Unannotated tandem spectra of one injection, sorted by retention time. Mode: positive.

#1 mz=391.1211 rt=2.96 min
(108.046 58)
(136.040 480)
(152.072 45)
(178.051 1000)
(179.054 132)
(196.062 646)
(197.064 70)

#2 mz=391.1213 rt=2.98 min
(108.044 56)
(136.041 267)
(137.048 52)
(178.051 1000)
(179.056 119)
(196.061 589)
(197.066 78)
(199.027 40)

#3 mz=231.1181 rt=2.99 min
(74.024 40)
(91.054 41)
(115.055 67)
(116.060 55)
(118.065 146)
(128.053 44)
(130.065 239)
(141.072 46)
(142.066 71)
(143.073 1000)
(144.080 128)
(146.064 57)
(154.066 202)
(155.070 43)
(156.083 97)
(157.088 93)
(158.097 538)
(159.102 69)
(167.072 194)
(168.081 327)
(170.098 44)

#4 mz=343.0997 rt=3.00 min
(136.039 61)
(166.047 48)
(192.068 64)
(206.087 78)
(207.096 48)
(223.089 63)
(224.041 58)
(233.069 45)
(251.081 144)
(263.085 240)
(264.085 75)
(279.078 313)
(307.073 1000)
(308.074 227)
(325.084 240)

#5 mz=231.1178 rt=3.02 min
(103.055 51)
(117.060 82)
(118.064 126)
(130.066 225)
(131.072 42)
(143.074 1000)
(144.080 99)
(146.061 56)
(154.068 127)
(156.081 211)
(157.090 167)
(158.097 548)
(159.100 67)
(167.074 126)
(168.083 250)

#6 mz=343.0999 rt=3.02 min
(195.097 57)
(224.039 54)
(237.006 53)
(251.085 65)
(263.088 200)
(264.086 74)
(279.076 223)
(280.081 156)
(307.072 1000)
(308.074 206)
(325.084 263)
(326.092 112)

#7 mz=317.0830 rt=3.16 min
(80.053 52)
(108.046 463)
(109.046 66)
(136.040 708)
(146.024 386)
(147.028 53)
(197.075 56)
(225.038 57)
(281.056 1000)
(282.057 59)
(299.066 437)

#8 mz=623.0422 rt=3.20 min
(289.945 42)
(331.956 84)
(351.957 65)
(393.970 183)
(413.978 107)
(415.973 107)
(455.988 182)
(457.982 48)
(475.994 179)
(477.990 366)
(479.001 41)
(540.005 1000)
(541.011 127)
(558.016 392)

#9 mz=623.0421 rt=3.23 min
(289.947 45)
(331.955 115)
(351.963 69)
(393.972 212)
(413.976 136)
(415.972 132)
(455.989 163)
(457.983 61)
(475.995 183)
(477.992 409)
(540.006 1000)
(541.011 115)
(558.017 312)

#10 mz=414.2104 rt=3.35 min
(124.076 97)
(138.092 519)
(139.093 58)
(168.067 91)
(200.072 207)
(255.116 300)
(256.111 61)
(260.093 308)
(261.093 65)
(273.124 1000)
(274.127 241)
(275.127 45)
(277.119 165)

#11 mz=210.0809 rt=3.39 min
(80.050 397)
(84.959 77)
(93.033 48)
(108.046 1000)
(109.029 57)
(136.040 375)
(137.042 48)

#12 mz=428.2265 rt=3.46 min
(124.075 48)
(138.092 63)
(182.081 77)
(227.120 51)
(255.114 326)
(256.113 42)
(273.124 1000)
(274.127 206)
(291.135 52)

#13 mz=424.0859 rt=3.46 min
(124.076 99)
(255.116 181)
(273.123 1000)
(360.058 54)
(388.059 202)
(390.062 57)
(406.066 105)

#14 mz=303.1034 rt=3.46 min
(77.039 44)
(79.057 43)
(91.055 119)
(103.054 271)
(120.081 1000)
(121.085 196)
(267.089 54)
(285.086 59)

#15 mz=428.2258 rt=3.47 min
(124.077 50)
(138.092 67)
(182.081 44)
(255.115 353)
(256.118 74)
(273.125 1000)
(274.129 240)
(291.135 48)

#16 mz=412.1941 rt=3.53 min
(123.070 67)
(124.074 88)
(136.074 41)
(138.093 404)
(140.071 54)
(168.064 138)
(200.072 143)
(213.103 54)
(214.085 52)
(227.118 89)
(232.099 75)
(255.114 278)
(257.095 83)
(260.094 463)
(261.091 60)
(273.125 1000)
(274.128 193)
(275.106 63)
(277.120 127)

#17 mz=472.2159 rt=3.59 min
(124.076 103)
(137.062 49)
(154.087 43)
(299.105 713)
(300.086 47)
(300.110 71)
(317.115 1000)
(318.116 264)

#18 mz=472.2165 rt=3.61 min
(124.075 99)
(138.091 53)
(182.081 55)
(281.095 46)
(299.103 743)
(300.106 147)
(317.115 1000)
(318.117 119)
(335.124 117)

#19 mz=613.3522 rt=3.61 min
(201.126 265)
(203.141 249)
(217.081 253)
(229.128 295)
(387.223 1000)

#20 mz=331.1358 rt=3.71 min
(83.050 48)
(95.049 57)
(108.081 833)
(109.089 47)
(133.075 54)
(146.024 150)
(149.130 48)
(168.102 185)
(184.094 48)
(194.082 151)
(197.110 146)
(198.087 57)
(211.129 53)
(212.095 271)
(225.104 197)
(226.114 50)
(253.100 139)
(254.105 89)
(257.127 119)
(267.118 58)
(269.124 46)
(285.118 69)
(286.126 67)
(295.111 421)
(296.111 115)
(313.119 1000)
(314.124 206)
(315.125 60)

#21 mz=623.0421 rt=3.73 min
(125.992 53)
(291.940 59)
(331.953 75)
(351.964 61)
(353.957 55)
(393.972 220)
(413.979 108)
(415.972 128)
(455.989 245)
(457.985 70)
(475.996 196)
(477.991 450)
(478.989 57)
(540.006 1000)
(541.011 184)
(558.017 306)

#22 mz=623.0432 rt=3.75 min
(289.944 60)
(329.956 40)
(331.951 66)
(351.963 60)
(393.972 196)
(413.979 82)
(415.973 136)
(455.986 131)
(457.984 85)
(475.994 221)
(477.990 343)
(540.007 1000)
(541.010 120)
(558.018 367)

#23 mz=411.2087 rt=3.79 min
(80.950 49)
(134.025 61)
(136.076 52)
(178.046 49)
(208.103 48)
(239.042 58)
(243.114 65)
(273.071 93)
(290.088 57)
(302.090 51)
(318.085 79)
(320.069 269)
(329.065 58)
(330.091 61)
(331.084 51)
(346.086 215)
(347.081 113)
(348.102 65)
(374.079 1000)
(375.080 321)
(376.078 63)
(392.090 608)
(393.091 220)
(395.181 50)

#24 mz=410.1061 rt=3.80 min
(160.041 70)
(178.050 58)
(240.054 42)
(290.093 50)
(292.071 41)
(301.061 69)
(302.094 47)
(318.090 80)
(320.068 204)
(329.058 48)
(330.089 123)
(346.084 103)
(374.078 1000)
(375.081 218)
(392.088 504)
(393.091 115)
(410.101 48)

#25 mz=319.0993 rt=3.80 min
(120.046 68)
(123.043 99)
(199.090 66)
(201.061 51)
(211.087 130)
(212.070 44)
(227.027 48)
(227.086 130)
(228.085 76)
(239.082 125)
(241.064 58)
(255.077 760)
(256.081 104)
(257.166 50)
(283.074 1000)
(284.075 127)
(301.084 352)
(302.088 48)

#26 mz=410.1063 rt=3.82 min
(160.041 57)
(178.051 63)
(240.055 46)
(273.069 47)
(290.094 64)
(292.073 73)
(301.061 52)
(302.095 46)
(318.088 106)
(320.069 255)
(321.072 46)
(329.057 68)
(330.089 134)
(331.080 48)
(346.086 142)
(347.086 46)
(374.079 1000)
(375.081 284)
(376.084 45)
(392.089 512)
(393.091 117)
(410.100 55)

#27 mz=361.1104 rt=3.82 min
(106.066 84)
(134.061 185)
(162.056 1000)
(163.060 194)
(180.066 267)
(273.124 41)
(274.940 41)

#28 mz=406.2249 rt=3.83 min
(330.088 41)
(346.084 73)
(374.078 526)
(392.089 1000)

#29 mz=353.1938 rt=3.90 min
(144.081 280)
(185.110 551)
(197.106 1000)
(198.118 543)
(235.121 280)
(249.156 255)
(250.147 313)
(275.159 255)
(286.865 259)
(293.143 239)
(319.153 267)
(321.060 243)
(321.161 469)
(335.179 613)
(351.172 959)

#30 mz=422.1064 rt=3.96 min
(358.081 65)
(386.078 1000)
(387.080 203)
(404.088 389)
(405.093 93)

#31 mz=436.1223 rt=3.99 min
(372.101 80)
(400.094 1000)
(401.098 237)
(418.105 350)
(419.106 85)

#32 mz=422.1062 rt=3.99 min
(358.079 78)
(384.065 43)
(386.078 1000)
(387.079 303)
(404.087 421)
(405.095 98)
(422.100 115)

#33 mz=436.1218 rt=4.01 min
(372.098 84)
(400.094 1000)
(401.098 301)
(402.099 47)
(418.104 354)
(419.107 97)
(436.117 54)

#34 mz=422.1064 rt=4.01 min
(194.134 44)
(231.052 52)
(302.094 54)
(330.093 43)
(356.062 82)
(384.063 633)
(385.065 117)
(386.078 1000)
(387.081 128)
(402.070 159)
(404.087 317)
(405.090 88)

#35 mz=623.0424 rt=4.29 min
(331.954 68)
(351.960 61)
(393.972 162)
(413.979 107)
(415.975 102)
(455.990 182)
(475.996 227)
(477.989 379)
(478.993 57)
(540.007 1000)
(541.010 130)
(558.017 330)
(559.014 48)

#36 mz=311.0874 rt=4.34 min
(92.050 459)
(108.045 667)
(127.050 59)
(141.054 118)
(154.062 189)
(156.012 221)
(156.078 1000)
(157.082 57)
(173.060 83)
(218.025 69)
(245.106 75)

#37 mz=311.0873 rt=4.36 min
(65.039 58)
(92.050 396)
(93.055 58)
(108.045 726)
(109.049 72)
(110.060 54)
(124.051 47)
(125.059 65)
(141.054 97)
(154.062 138)
(156.012 174)
(156.077 1000)
(157.079 53)
(173.061 95)
(230.082 46)
(245.105 87)

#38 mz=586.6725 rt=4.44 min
(124.078 43)
(133.087 137)
(144.081 61)
(166.090 116)
(177.114 56)
(343.168 1000)
(466.235 140)
(467.241 207)
(558.016 45)

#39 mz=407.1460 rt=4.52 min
(214.928 51)
(258.033 442)
(259.035 78)
(260.032 108)
(286.027 1000)
(287.031 191)
(288.024 303)
(318.053 120)
(320.049 58)

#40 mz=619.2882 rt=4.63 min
(289.945 51)
(331.954 101)
(351.960 53)
(393.971 146)
(413.976 89)
(415.974 90)
(455.986 124)
(475.993 168)
(477.990 339)
(494.195 72)
(540.007 1000)
(541.012 93)
(558.017 335)

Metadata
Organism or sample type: Homo sapiens
Acquired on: maXis
Clinical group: ulcerative colitis
Material: feces
Dataset: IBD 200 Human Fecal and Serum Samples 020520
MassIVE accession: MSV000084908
